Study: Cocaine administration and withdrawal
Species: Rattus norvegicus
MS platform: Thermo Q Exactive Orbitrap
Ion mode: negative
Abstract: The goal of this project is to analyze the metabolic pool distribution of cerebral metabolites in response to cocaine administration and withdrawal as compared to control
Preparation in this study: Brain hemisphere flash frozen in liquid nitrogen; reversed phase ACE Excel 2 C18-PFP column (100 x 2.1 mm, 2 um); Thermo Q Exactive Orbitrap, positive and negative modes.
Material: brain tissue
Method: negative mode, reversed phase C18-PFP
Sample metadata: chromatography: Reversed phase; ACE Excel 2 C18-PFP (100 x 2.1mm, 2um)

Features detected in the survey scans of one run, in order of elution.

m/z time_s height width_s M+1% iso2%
201.1 61 4.1e4 3 12 -
226.1 62 9.1e4 2 13 -
305.0 62 9.0e4 2 12 2
181.0 63 1.6e5 2 8 -
111.0 63 1.1e5 2 - -
366.1 63 6.6e4 3 17 3
363.0 63 4.0e4 2 16 -
243.1 63 1.1e5 3 12 -
151.0 65 5.7e5 2 10 5
148.0 66 2.1e5 3 8 11
979.1 66 1.0e5 2 39 20
349.2 66 9.7e4 3 16 5
976.0 66 7.8e4 2 44 -
394.0 66 4.1e4 2 15 -
357.1 67 5.9e4 4 20 14
245.0 67 4.3e4 2 19 5
755.1 68 2.2e5 2 25 7
122.0 68 8.2e4 2 6 -
377.2 68 6.3e4 2 7 -
827.1 69 7.9e5 3 32 10
183.0 69 6.2e4 5 - -
165.0 69 4.2e4 6 - -
299.1 71 6.5e4 2 13 3
346.1 72 7.3e4 2 12 5
135.0 75 1.2e5 2 7 2
168.0 75 7.2e4 2 10 -
962.9 75 5.8e4 3 43 14
989.1 78 9.5e5 4 38 14
223.1 79 5.5e4 2 14 -
242.1 79 1.9e5 2 12 2
245.2 79 4.3e4 2 14 -
818.4 83 2.9e5 3 26 5
737.3 83 1.0e5 2 36 11
236.1 83 8.3e4 2 13 -
329.1 83 6.1e4 1 16 -
130.0 83 7.6e5 2 8 -
818.1 83 1.9e5 5 41 8
344.2 83 5.0e4 2 18 -
899.4 84 2.8e5 2 28 6
278.1 84 2.8e5 2 14 3
